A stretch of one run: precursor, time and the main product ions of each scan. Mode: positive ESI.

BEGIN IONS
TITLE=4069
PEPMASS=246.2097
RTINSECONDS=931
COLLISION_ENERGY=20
88.079 29
228.204 29
246.212 100
END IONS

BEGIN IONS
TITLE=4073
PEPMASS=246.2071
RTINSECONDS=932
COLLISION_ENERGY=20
88.079 100
END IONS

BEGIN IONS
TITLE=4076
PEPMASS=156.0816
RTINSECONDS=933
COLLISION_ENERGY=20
83.065 16
98.979 22
110.075 100
END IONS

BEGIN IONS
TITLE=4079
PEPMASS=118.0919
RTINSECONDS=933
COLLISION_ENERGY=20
118.090 100
END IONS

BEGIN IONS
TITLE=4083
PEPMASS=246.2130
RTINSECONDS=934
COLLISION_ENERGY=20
246.212 100
END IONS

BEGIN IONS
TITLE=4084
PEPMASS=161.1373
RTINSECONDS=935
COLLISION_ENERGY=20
84.084 100
130.092 34
END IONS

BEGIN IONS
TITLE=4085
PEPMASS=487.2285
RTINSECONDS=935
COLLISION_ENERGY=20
163.112 64
487.223 100
END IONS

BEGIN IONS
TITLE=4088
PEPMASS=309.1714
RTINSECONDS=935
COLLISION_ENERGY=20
309.171 100
END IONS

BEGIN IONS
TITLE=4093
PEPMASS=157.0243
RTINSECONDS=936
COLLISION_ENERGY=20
93.048 19
98.979 37
110.075 100
END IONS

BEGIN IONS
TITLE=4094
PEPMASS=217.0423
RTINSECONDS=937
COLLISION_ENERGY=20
98.979 100
116.989 25
END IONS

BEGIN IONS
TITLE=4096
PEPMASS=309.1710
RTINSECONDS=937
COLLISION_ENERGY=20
309.171 100
END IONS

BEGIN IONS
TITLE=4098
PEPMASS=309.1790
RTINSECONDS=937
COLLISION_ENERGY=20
84.085 100
END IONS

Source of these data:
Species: Homo sapiens
Acquired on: Bruker Impact II QqTOF
Method: HILIC; SeQuant ZIC-pHILIC Column; Bruker Impact II QqTOF
Clinical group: decompensated NAFLD-related cirrhosis
Material: serum
This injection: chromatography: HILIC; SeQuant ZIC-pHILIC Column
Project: Cirrhosis-related metabolomics study
Repository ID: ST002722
